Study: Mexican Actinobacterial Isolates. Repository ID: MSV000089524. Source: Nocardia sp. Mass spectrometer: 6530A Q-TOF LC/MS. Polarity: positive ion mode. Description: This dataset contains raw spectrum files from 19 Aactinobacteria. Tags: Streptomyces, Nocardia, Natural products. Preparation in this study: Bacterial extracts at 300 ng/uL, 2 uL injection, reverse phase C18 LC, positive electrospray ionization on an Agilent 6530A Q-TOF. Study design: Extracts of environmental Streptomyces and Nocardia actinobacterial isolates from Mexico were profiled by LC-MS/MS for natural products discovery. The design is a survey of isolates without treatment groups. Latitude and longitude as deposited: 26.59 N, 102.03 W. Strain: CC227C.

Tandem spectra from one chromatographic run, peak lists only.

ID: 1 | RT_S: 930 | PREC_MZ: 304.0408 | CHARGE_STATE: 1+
300.9729	16;
293.9865	18;
289.9777	9;
286.9782	18;
276.0741	64;
276.0279	19;
274.9689	15;
270.9615	12;
260.9575	64;
258.0597	7;
256.0076	23;
253.9784	19;
244.0536	100;
242.9563	7;
229.0719	6;
217.0427	12;
216.0012	19;
215.0477	28;
213.0432	25;
201.0658	39;
167.0621	34;
144.0450	21

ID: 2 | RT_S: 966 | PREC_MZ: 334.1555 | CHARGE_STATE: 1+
315.9794	13;
300.9619	9;
271.9610	2;
269.1215	17;
203.0822	30;
191.0745	5;
159.0959	13;
154.0806	15;
150.0934	21;
138.0532	14;
130.8848	4;
130.0651	100

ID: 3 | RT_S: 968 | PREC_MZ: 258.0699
258.0739	100;
243.0328	26;
231.0627	14;
225.0854	23;
216.0364	55;
215.1292	3;
212.0868	14;
211.0697	11;
210.0610	10;
202.0605	26;
187.0296	41;
144.0638	8;
127.0699	10;
105.0665	6;
61.0103	24

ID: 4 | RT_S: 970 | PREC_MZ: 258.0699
231.0596	38;
212.1054	23;
210.8011	7;
210.0575	76;
182.0644	18;
136.0939	30;
84.0774	20;
64.0151	100

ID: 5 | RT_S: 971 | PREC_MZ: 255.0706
255.0669	100;
201.1588	5;
161.1278	10;
157.0986	26;
153.0759	24;
135.1105	19;
131.0478	31;
83.0856	48;
79.0511	41

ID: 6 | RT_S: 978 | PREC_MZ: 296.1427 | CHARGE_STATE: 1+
223.1358	16;
186.1038	13;
182.0588	32;
171.0928	58;
156.8243	3;
156.0811	9;
144.0715	8;
121.9194	4;
121.0824	54;
120.0780	100;
97.0662	9;
81.0684	39;
70.0605	6

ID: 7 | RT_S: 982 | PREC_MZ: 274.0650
259.0324	23;
245.0547	33;
244.8900	3;
244.0418	51;
243.0600	100;
242.0407	29;
230.0337	12;
229.0376	6;
226.1004	2;
226.0555	12;
200.1358	23;
195.0761	16;
186.0259	24;
156.8822	3

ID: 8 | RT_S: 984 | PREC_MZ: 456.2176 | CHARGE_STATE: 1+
353.1519	100;
350.3911	8;
334.0069	35;
243.0835	45;
241.0898	38;
238.0611	6;
237.1413	36;
189.1064	11;
149.0732	17;
127.0317	7;
106.0675	21;
95.0898	7;
58.0598	42

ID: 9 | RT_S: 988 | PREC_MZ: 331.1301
298.9579	8;
272.8953	7;
270.1221	23;
269.1354	53;
227.1161	100;
225.0967	16;
218.8342	12;
201.0958	41;
186.0876	55;
184.0957	23;
173.0165	6;
153.0655	28;
148.1206	28;
134.0580	66

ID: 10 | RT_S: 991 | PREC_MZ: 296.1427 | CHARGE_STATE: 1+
279.1600	12;
268.1486	3;
251.0973	3;
222.1222	9;
215.0676	6;
206.0296	9;
184.0703	9;
182.0601	17;
156.0785	12;
154.0662	4;
144.0807	6;
143.0652	11;
131.0720	26;
127.0546	2;
121.0846	37;
120.0795	100;
115.0844	6;
113.0652	10;
103.0551	8;
97.0775	4;
70.0682	9

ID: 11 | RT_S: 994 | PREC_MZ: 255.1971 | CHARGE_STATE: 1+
227.0981	22;
219.1793	25;
181.0560	85;
177.1697	58;
151.0513	63;
137.0218	91;
123.1212	51;
115.0831	100;
109.0655	27;
107.0842	74;
105.9958	11;
105.0674	97;
93.0748	33;
83.0848	20;
57.0759	8;
55.0582	30

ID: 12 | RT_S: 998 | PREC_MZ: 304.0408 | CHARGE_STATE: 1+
300.9860	13;
299.9639	4;
298.9694	19;
297.9668	14;
296.9511	24;
276.0798	100;
270.9692	5;
270.1301	4;
258.0703	36;
244.9612	4;
244.0527	87;
237.9857	23;
226.0295	4;
217.9507	5;
210.0690	5;
201.0627	5;
200.0268	8;
185.0854	12;
137.0626	12;
125.9054	14;
82.9171	5;
61.0075	20

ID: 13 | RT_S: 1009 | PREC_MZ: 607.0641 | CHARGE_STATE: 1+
521.0113	24;
506.0807	20;
506.0287	17;
402.0054	50;
345.9838	13;
344.9940	37;
332.0034	22;
320.1516	20;
319.9917	29;
317.9853	65;
317.0022	100;
311.0510	56;
305.1413	21;
289.9897	16;
271.9771	17;
256.0034	26;
250.0981	40;
242.0045	37;
203.1532	21;
190.0657	31;
169.1334	23;
120.0757	44

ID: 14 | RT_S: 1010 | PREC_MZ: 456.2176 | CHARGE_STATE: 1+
353.1548	100;
309.1438	5;
300.1285	24;
243.0747	20;
241.0650	35;
227.1363	18;
189.0625	10;
186.0983	11;
185.1008	65;
179.0182	10;
175.0872	17;
171.0527	26;
154.1285	13;
129.0700	3;
126.0169	12;
123.0808	8;
60.0807	15;
59.9903	34

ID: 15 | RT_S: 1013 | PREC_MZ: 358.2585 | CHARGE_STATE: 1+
358.2592	26;
270.1677	5;
216.1211	37;
203.0687	3;
202.1200	42;
167.0635	17;
142.1470	11;
128.1031	41;
123.1145	48;
102.0918	100;
98.9729	14;
85.0614	22;
81.0663	47;
70.0726	4;
67.0545	26

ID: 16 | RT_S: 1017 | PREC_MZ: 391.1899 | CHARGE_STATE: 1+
373.1683	5;
358.1400	2;
263.1595	7;
257.1277	100;
246.1232	7;
243.1087	3;
241.0946	7;
186.1182	7;
171.1011	10;
126.0516	14;
110.0653	13

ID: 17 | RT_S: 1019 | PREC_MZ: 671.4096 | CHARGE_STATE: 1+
376.0741	4;
374.0060	7;
298.2137	51;
284.1605	29;
256.1593	12;
253.1822	29;
227.2303	14;
225.1931	12;
199.1809	31;
185.1211	73;
157.1297	33;
133.0607	100;
86.0932	8

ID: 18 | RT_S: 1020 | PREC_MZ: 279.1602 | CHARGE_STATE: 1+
261.1419	16;
261.0862	5;
247.0421	22;
221.1225	80;
219.1292	20;
217.1132	29;
192.1498	14;
182.1172	22;
175.1110	100;
151.1137	31;
140.1492	16;
105.0693	36;
93.0763	38

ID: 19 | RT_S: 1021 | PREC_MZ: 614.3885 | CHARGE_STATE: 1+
522.0938	16;
383.2251	10;
353.1167	4;
331.8431	2;
326.1976	7;
315.1713	5;
270.1448	17;
256.1552	14;
253.1805	3;
227.1756	2;
225.1959	4;
211.1401	20;
194.9189	2;
186.0262	2;
185.1268	48;
183.1443	6;
157.1351	35;
133.0656	4;
86.0934	100

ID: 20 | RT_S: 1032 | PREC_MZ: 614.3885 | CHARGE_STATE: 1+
423.2868	7;
383.2986	5;
341.2502	6;
324.2322	4;
310.8410	4;
298.2148	46;
295.2475	11;
293.2128	9;
280.1967	5;
268.1865	8;
256.1596	20;
253.1894	23;
227.1774	14;
225.2015	4;
211.1386	8;
199.1768	17;
185.1307	83;
171.1125	4;
157.1361	76;
143.0795	5;
129.0580	4;
86.0961	100

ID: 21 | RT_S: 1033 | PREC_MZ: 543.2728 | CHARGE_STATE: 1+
525.2888	3;
442.5200	3;
439.2335	3;
439.1862	5;
384.1669	19;
221.1275	4;
216.1180	7;
211.2553	4;
210.0735	4;
145.0571	30;
135.0723	12;
107.0521	100;
105.0677	9;
97.0282	8;
71.0475	4;
67.0537	7

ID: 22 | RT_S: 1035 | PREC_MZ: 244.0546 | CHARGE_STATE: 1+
244.0559	100;
237.8224	1;
229.0299	29;
201.0308	15;
183.1263	2;
147.1117	1;
135.1131	6;
123.0928	3;
116.9932	4;
109.0637	9;
102.0910	7

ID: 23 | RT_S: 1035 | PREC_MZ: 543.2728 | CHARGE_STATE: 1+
412.1985	18;
299.1266	7;
272.8066	10;
208.1320	5;
189.0408	7;
185.0958	16;
163.0669	15;
156.1340	10;
148.0426	19;
145.0615	100;
135.0829	24;
133.0972	8;
127.0555	13;
119.0832	34;
117.0690	38;
107.0462	74;
105.0720	27;
98.0677	33;
86.0904	3;
78.0331	30;
77.0357	33

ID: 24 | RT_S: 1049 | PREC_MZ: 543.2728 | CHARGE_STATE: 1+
497.2095	13;
409.1465	6;
277.0244	21;
263.0322	19;
249.0982	46;
163.0458	7;
147.0779	27;
146.1900	6;
145.0599	13;
133.0642	100;
131.0853	34;
131.0478	34;
117.0720	36;
113.0546	45;
109.0576	8;
107.0443	94;
105.0713	47;
103.0542	39;
86.0928	44;
81.0673	34;
69.0315	15;
65.0374	33

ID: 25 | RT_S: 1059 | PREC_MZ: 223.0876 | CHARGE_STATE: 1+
196.9954	4;
195.0941	100;
181.0743	43;
168.0784	16;
154.0632	29;
148.0653	13;
133.0952	7

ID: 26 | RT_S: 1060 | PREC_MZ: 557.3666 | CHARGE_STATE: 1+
298.2029	32;
295.2423	4;
270.2007	3;
257.9854	3;
256.1419	6;
253.1842	12;
235.1821	6;
227.1707	13;
211.1398	4;
199.1780	30;
185.1280	55;
157.1323	18;
135.0836	6;
99.0451	2;
86.0970	100

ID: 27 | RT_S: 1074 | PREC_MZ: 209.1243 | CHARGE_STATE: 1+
173.1309	8;
149.0006	20;
139.0745	34;
131.0822	18;
121.1084	7;
121.0575	9;
119.0889	51;
111.0425	27;
109.0960	10;
107.0830	63;
95.0833	83;
95.0505	100;
93.0656	34;
67.0539	54;
65.0381	13;
55.0524	53

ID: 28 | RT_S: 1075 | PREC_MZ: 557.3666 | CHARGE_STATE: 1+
484.1859	2;
312.0840	6;
298.2203	16;
260.1635	15;
253.1881	3;
211.1460	6;
199.1797	52;
195.1080	6;
185.9714	4;
185.1262	100;
184.1332	6;
184.0479	4;
174.0537	7;
168.0712	4;
157.1358	38;
129.1537	10;
119.0830	6;
97.0676	4;
87.0369	4;
86.0971	18

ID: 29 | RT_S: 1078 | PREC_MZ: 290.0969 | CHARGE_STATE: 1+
290.0954	49;
258.1072	4;
258.0751	8;
244.0552	100;
242.0253	5;
231.0796	5;
229.0271	10;
216.0263	3;
213.0470	6;
200.0261	2;
186.0759	3;
182.0701	9

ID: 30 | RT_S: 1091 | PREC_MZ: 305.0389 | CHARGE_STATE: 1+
300.9554	25;
298.9598	9;
285.9382	7;
282.9977	9;
277.0871	34;
276.0799	100;
275.9874	8;
274.9356	5;
271.9690	8;
270.9566	15;
265.9846	11;
246.0552	14;
245.0573	22;
244.0551	63;
242.0367	19;
239.9951	5;
215.0224	14;
213.0840	8;
211.0815	13;
202.0537	8;
187.1030	8;
141.0578	4

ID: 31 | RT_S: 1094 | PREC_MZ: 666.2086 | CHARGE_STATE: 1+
372.1013	13;
305.0850	25;
276.1153	15;
270.0392	17;
260.0496	23;
257.0833	13;
244.0640	33;
229.0242	23;
219.0358	20;
214.1015	25;
191.0347	100;
186.0947	30;
184.0577	28;
173.0653	12;
164.0285	16;
162.0485	12;
148.0359	16;
145.0575	21;
127.0496	29;
101.0355	31;
99.0544	37;
93.0671	28

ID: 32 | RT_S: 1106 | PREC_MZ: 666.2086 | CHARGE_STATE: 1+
459.1930	22;
412.0760	14;
316.0536	16;
288.0568	100;
276.1327	35;
276.0494	33;
260.0562	26;
253.0859	27;
242.0450	58;
219.0333	63;
191.0394	66;
190.0822	46;
182.0845	25;
172.0722	30;
156.0759	55;
148.8341	13;
148.0374	19;
145.0610	50;
127.0437	15;
121.0654	50;
115.0508	28;
70.0252	59

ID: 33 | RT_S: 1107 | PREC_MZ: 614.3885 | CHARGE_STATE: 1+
412.2563	15;
367.2342	6;
352.2622	12;
339.2420	9;
310.1970	6;
272.3423	6;
271.1730	33;
267.2513	6;
254.1527	43;
253.1766	11;
228.1321	47;
227.1713	11;
203.1344	8;
186.0875	50;
171.1105	18;
157.1289	8;
154.0796	7;
141.0673	31;
140.0819	14;
131.1107	17;
112.1214	8;
86.0956	100

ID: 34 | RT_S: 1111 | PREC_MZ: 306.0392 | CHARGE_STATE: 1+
302.9544	7;
302.0406	7;
300.9628	18;
298.9633	16;
278.0853	44;
277.0833	32;
276.0770	100;
273.9386	14;
270.9791	14;
260.0681	9;
258.0680	9;
245.0580	34;
244.0558	88;
229.0462	7;
217.0373	11;
216.0537	18;
215.0277	7;
214.0056	7;
210.0618	15;
202.9985	6;
187.0308	14;
170.0841	13

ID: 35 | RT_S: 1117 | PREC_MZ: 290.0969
290.0972	30;
258.0694	3;
257.9883	8;
244.9682	2;
244.0558	100;
231.0517	5;
229.0240	9;
228.0668	4;
212.0903	8;
137.1197	6;
107.0468	4;
70.0628	5

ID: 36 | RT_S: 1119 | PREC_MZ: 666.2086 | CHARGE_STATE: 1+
412.0665	7;
359.7914	7;
298.0399	18;
288.0575	100;
270.0410	21;
259.0181	10;
253.0773	18;
239.0739	21;
230.0488	38;
225.0493	30;
219.0325	49;
199.0355	21;
195.0818	13;
191.0366	66;
185.0605	51;
184.0676	27;
182.0574	23;
155.0419	32;
152.0758	8;
148.0376	20;
93.0656	17;
86.0247	20

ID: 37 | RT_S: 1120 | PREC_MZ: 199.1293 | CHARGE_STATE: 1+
184.0620	53;
156.0866	62;
128.1451	59;
83.0820	16;
67.0544	71;
59.9290	22;
55.0543	100

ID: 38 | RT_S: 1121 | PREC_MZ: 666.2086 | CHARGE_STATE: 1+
414.2425	8;
358.0497	23;
325.0769	3;
316.0756	26;
288.0580	100;
286.1313	15;
261.0303	26;
260.0636	9;
243.0243	52;
229.0042	10;
219.0352	36;
217.0448	6;
213.0378	13;
191.0356	65;
162.9131	4;
156.0758	21;
148.0352	23;
147.1643	10;
127.1160	10;
121.0637	18;
93.0639	22;
81.0438	5

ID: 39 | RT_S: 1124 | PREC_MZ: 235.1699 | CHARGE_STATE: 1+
165.1368	100;
135.1122	26;
119.0824	41;
115.1135	68;
93.0653	63

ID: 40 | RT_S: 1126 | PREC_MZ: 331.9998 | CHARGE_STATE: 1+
313.9900	83;
298.9583	100;
286.0708	23;
271.9603	35;
261.9626	71;
258.9376	35;
203.0475	18;
122.0516	84

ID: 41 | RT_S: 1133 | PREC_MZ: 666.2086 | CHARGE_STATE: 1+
442.0865	17;
391.0928	26;
373.0648	19;
288.0467	8;
276.1404	5;
276.0520	46;
242.0591	22;
219.1436	12;
219.0189	22;
195.0852	51;
191.0378	76;
164.0195	35;
156.0622	67;
82.0288	15;
70.0291	100

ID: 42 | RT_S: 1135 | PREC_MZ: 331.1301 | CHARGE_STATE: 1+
298.9734	17;
287.1410	65;
271.1116	53;
270.1187	8;
269.9654	50;
269.1288	18;
268.0978	10;
253.9745	41;
253.0963	100;
252.1021	35;
227.1276	78;
226.2879	9;
225.0878	38;
224.1181	13;
211.1109	30;
210.0922	50;
199.1226	31;
197.1055	19;
197.0652	17;
182.1049	34;
158.0995	15;
145.0789	12

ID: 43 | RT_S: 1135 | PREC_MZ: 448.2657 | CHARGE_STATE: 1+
413.7152	2;
404.2666	39;
345.1938	4;
261.0745	26;
201.1638	20;
147.1158	2;
145.0957	26;
128.1634	2;
127.0288	100;
107.0817	17;
60.0811	24;
57.0670	23

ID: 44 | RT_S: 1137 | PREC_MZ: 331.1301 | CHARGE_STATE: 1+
271.9610	4;
271.1044	98;
269.1275	22;
259.1630	4;
259.1353	6;
254.3084	3;
253.7957	4;
253.0930	23;
249.0959	5;
227.1189	100;
226.1159	11;
225.0967	15;
225.0472	2;
224.1028	11;
221.0041	5;
212.1084	10;
210.0930	14;
199.0786	3;
197.1078	6;
197.0721	6;
154.0651	3;
107.0666	20

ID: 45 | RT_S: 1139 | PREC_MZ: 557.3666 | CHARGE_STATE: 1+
420.1318	3;
403.0420	2;
327.2475	4;
313.1795	4;
310.2227	10;
287.1307	5;
267.2436	6;
266.1846	9;
243.2397	3;
242.1443	5;
225.1996	6;
225.1359	7;
214.1580	5;
203.1357	12;
197.1264	11;
185.1257	4;
169.1344	5;
157.1358	3;
101.0721	4;
86.0968	100;
84.0882	15

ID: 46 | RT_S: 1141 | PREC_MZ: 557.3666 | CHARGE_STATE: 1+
327.2240	4;
288.9779	5;
287.3332	4;
285.2011	2;
274.0129	8;
271.1068	7;
268.1603	9;
267.2400	7;
253.1947	2;
242.1479	18;
225.1945	5;
224.1360	2;
214.1485	4;
203.1448	7;
199.1907	8;
198.8711	3;
197.1273	27;
170.0710	5;
140.9854	3;
129.0641	5;
86.0958	100;
72.0803	4

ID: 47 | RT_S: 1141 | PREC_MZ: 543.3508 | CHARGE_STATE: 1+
271.1609	8;
254.1386	6;
238.2187	10;
228.1323	12;
227.1685	3;
199.1743	21;
186.0866	21;
185.1323	2;
183.1071	13;
168.0708	16;
157.1361	4;
141.0676	23;
126.0245	11;
86.0964	100

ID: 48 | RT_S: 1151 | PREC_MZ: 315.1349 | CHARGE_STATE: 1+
298.3133	6;
271.0989	15;
257.0792	26;
255.1161	100;
254.1077	37;
253.1484	12;
252.0993	9;
242.1178	7;
237.0992	11;
227.1173	88;
224.1034	7;
218.1204	10;
214.1003	11;
213.1001	28;
210.1071	7;
187.1512	19;
184.1154	9;
182.1031	6;
172.1091	20;
172.0755	8;
163.1074	16;
60.0834	17

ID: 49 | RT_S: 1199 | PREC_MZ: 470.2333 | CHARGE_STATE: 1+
427.4939	12;
426.2371	39;
367.1636	49;
302.9006	18;
300.1328	25;
281.1384	6;
257.0482	11;
241.1227	35;
241.0604	100;
226.1804	29;
225.0667	29;
223.7983	9;
208.2157	9;
208.1711	30;
185.0970	37;
169.9185	8;
167.0602	8;
140.8549	10;
128.0446	11;
83.0820	20;
60.0797	49;
57.0672	8

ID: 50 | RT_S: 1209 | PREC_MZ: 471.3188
295.0692	3;
228.1004	5;
227.1815	13;
227.1292	3;
226.1789	6;
210.1566	2;
209.1704	7;
208.1718	22;
198.1864	11;
190.1574	9;
181.1616	4;
180.1721	3;
165.0961	4;
155.1315	12;
87.0959	5;
86.0979	100;
86.0241	2;
81.0695	10;
71.0810	6

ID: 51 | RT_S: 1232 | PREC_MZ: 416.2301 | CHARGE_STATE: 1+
370.2160	33;
258.0888	11;
257.1960	28;
240.0827	8;
230.1030	31;
212.0925	62;
142.0471	100;
130.0557	22;
128.0625	5;
123.1214	22;
114.0539	75;
84.0406	78

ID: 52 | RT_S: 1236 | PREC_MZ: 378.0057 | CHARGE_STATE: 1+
332.0054	47;
331.7874	7;
320.8494	4;
317.9800	18;
317.1625	8;
314.9864	9;
314.8806	3;
314.3534	9;
313.9891	100;
298.9653	9;
287.9499	7;
286.9782	5;
285.9653	21;
269.9690	6;
266.9978	12;
265.9972	11;
257.2405	3;
239.1799	4;
239.0058	15;
224.9997	21;
169.0741	13;
57.9321	10

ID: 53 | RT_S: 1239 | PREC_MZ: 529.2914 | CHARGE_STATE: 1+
482.2156	41;
441.1898	24;
420.2010	30;
402.1927	37;
392.2229	29;
384.1842	54;
374.2104	45;
352.2053	28;
327.1884	53;
294.1842	62;
281.7950	23;
267.1727	42;
252.1284	25;
250.1723	24;
245.1386	29;
225.1580	23;
166.0873	24;
154.0473	100;
141.0641	26;
126.0150	49;
105.0698	71;
57.0325	68

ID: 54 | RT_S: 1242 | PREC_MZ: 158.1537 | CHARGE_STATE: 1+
103.1401	3;
102.0896	100;
77.0371	50;
54.9513	21

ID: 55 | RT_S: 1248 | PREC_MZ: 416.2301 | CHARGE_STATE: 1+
371.2095	15;
370.2275	30;
353.1290	5;
276.1035	32;
230.1015	41;
212.0894	58;
166.0858	22;
142.0463	62;
133.0107	99;
130.0455	15;
129.0537	100;
123.1167	25;
114.0490	18;
84.0467	58;
83.0605	32

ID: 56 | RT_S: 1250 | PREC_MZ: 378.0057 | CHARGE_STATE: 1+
338.0297	11;
334.9302	4;
332.1064	3;
331.9935	100;
315.2843	4;
314.7066	7;
314.1062	4;
313.9972	72;
298.9628	21;
271.9452	8;
270.9756	15;
256.9698	19;
184.0639	12;
91.0546	3;
83.0516	39

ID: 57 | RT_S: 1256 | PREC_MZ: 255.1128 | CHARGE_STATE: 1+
239.8115	3;
237.1053	100;
235.8635	5;
234.7512	2;
215.0724	4;
210.0343	5;
209.1036	45;
199.0749	10;
181.0874	11;
123.1200	14;
119.0898	17;
67.0514	9

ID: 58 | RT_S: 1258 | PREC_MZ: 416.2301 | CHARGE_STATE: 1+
370.2171	11;
324.2061	7;
258.0969	26;
248.9405	12;
230.0976	67;
216.0871	45;
212.0852	100;
197.1541	9;
166.0892	6;
142.0624	30;
132.0665	29;
130.0480	67;
129.0512	70;
128.0789	26;
124.9288	3;
123.1157	4;
86.0925	13;
84.0468	57;
83.0842	17;
81.0690	7

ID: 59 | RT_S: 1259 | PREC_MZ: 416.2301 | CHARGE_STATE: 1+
370.2150	55;
324.2102	5;
276.1195	8;
259.0854	11;
258.0856	12;
240.0889	17;
231.9454	5;
230.1005	18;
212.0949	100;
146.0809	15;
144.1037	6;
142.0496	59;
132.0070	30;
130.8869	6;
130.0450	70;
129.0518	23;
123.1099	14;
114.0478	44;
84.0416	33;
81.0711	8

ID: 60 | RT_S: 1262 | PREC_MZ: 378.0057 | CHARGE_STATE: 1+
332.0024	100;
315.9617	7;
313.9867	61;
313.9300	3;
298.9637	13;
286.9686	6;
273.7581	3;
271.9571	9;
270.9709	12;
244.0999	5;
197.1270	3;
187.9801	12;
107.0854	13;
100.0789	5;
79.0526	6

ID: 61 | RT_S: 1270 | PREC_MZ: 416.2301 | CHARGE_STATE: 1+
372.0620	14;
370.2253	35;
370.1555	42;
258.1126	12;
241.1487	6;
230.1002	65;
213.1549	5;
212.0933	53;
199.1743	6;
181.0676	80;
161.1248	4;
160.0591	49;
142.0479	21;
130.0473	100;
129.0557	40;
123.1120	24;
114.0519	44;
107.0855	7;
97.0655	8;
84.0438	87;
81.0774	8;
68.0496	29

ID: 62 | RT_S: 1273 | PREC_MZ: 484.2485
440.2690	41;
397.1707	7;
381.2359	18;
381.1906	24;
331.1401	11;
300.1320	15;
264.3142	6;
255.1557	8;
241.0624	100;
223.0370	6;
196.0496	12;
186.0944	6;
185.0924	19;
180.0449	10;
177.0662	18;
169.1261	15;
139.0312	24;
123.1202	42;
121.1040	17;
115.0772	29;
67.0537	10;
59.0466	14

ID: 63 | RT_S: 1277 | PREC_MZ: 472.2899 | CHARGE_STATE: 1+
284.1807	25;
258.1700	78;
248.0518	14;
242.1444	12;
218.1260	8;
216.8282	7;
216.1174	100;
185.0579	14;
176.1052	10;
159.0633	59;
145.0433	7;
123.1167	96;
108.0757	11;
101.0218	55;
99.0446	13;
96.0499	12;
95.0870	12;
84.0847	16;
81.0657	19;
67.0579	24
